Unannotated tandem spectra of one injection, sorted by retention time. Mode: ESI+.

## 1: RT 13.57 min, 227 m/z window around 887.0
strong (>30%): 89.0659 95.0900 105.0713 112.8959 121.0651 128.9537 164.9209 210.1493
medium (5-30%): 80.9554 81.0774 87.0502 93.0743 96.9253 109.1014 121.1014 147.0032 155.0705 209.1653

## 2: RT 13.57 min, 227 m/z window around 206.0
strong (>30%): 100.1156
medium (5-30%): 53.0390 55.0546 57.0702 65.0388 67.0544 69.0700 79.0591 81.0773 83.0931 91.0595 95.0535 95.0899 98.9877 105.0348 105.0712 115.0544 161.0962

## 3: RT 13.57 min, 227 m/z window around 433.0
strong (>30%): 55.0546 98.9876 100.1156
medium (5-30%): 57.0702 67.0544 73.0469 79.0591 81.0773 82.0727 83.0567 83.0931 91.0595 100.0792 111.0442 182.1541 210.1490 227.1755 343.3069

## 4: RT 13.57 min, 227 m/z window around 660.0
strong (>30%): 100.1156 182.1541 210.1490
medium (5-30%): 55.0546 83.0931 100.0792 101.1178 111.0442 128.0707 139.0867 140.0707 183.1576 209.1650 226.1916
weak (<5%): 110.0602 112.0758 127.0867 211.1526

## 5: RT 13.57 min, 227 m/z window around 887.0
strong (>30%): 81.0774 89.0659 95.0900 105.0713 121.0650 128.9537 164.9209 210.1492
medium (5-30%): 80.9553 87.0502 93.0743 96.9253 107.0869 109.1014 112.8959 147.0031 155.0705 788.4808

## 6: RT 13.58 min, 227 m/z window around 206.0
strong (>30%): 100.1156
medium (5-30%): 53.0390 55.0546 57.0702 65.0388 67.0544 69.0700 79.0591 81.0773 83.0931 91.0595 95.0536 95.0899 98.9876 101.1178 105.0348 105.0712 115.0543

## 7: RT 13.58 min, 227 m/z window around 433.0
strong (>30%): 55.0546 83.0931 100.1156
medium (5-30%): 57.0702 67.0544 79.0591 81.0773 82.0727 83.0567 91.0595 98.9876 100.0792 105.0712 111.0442 182.1542 210.1490 227.1755 343.3069

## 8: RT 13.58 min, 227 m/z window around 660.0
strong (>30%): 100.1155 182.1541 210.1490
medium (5-30%): 55.0546 83.0931 100.0792 101.1178 111.0442 128.0707 139.0867 140.0708 183.1575 209.1650 226.1915
weak (<5%): 110.0601 112.0758 127.0867 211.1526

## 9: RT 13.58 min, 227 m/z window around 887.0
strong (>30%): 89.0659 95.0900 105.0713 121.0651 128.9537 155.0705 164.9209 210.1493
medium (5-30%): 80.9554 81.0774 87.0502 93.0743 96.9253 107.0870 109.1014 112.8959 147.0031 209.1652

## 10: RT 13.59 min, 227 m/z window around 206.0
strong (>30%): 100.1156
medium (5-30%): 53.0390 55.0546 57.0702 59.0494 65.0388 67.0544 79.0591 81.0773 83.0931 87.0501 91.0595 95.0535 95.0899 98.9877 101.1179 105.0712 115.0391

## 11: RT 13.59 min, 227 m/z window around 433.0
strong (>30%): 55.0546 100.1156
medium (5-30%): 57.0702 67.0544 79.0591 81.0773 82.0727 83.0568 83.0931 91.0595 98.9877 100.0792 105.0712 111.0442 182.1542 210.1491 227.1757 343.3072

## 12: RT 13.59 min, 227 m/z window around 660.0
strong (>30%): 100.1156 182.1541 210.1490
medium (5-30%): 55.0546 83.0931 100.0792 101.1178 111.0442 128.0707 139.0867 140.0708 183.1576 209.1650 226.1916
weak (<5%): 110.0602 112.0758 127.0867 211.1525

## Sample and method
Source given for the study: Air samples (PM2.5)
Instrument: Q Exactive HF-X
Preparation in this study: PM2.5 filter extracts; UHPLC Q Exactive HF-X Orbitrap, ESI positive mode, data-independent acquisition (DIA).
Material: PM2.5 air sample
Method: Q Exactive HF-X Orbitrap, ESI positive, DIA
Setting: ambient air, Maldives
Data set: MCOH LC-Orbitrap HRMS ESI+ POC Dataset
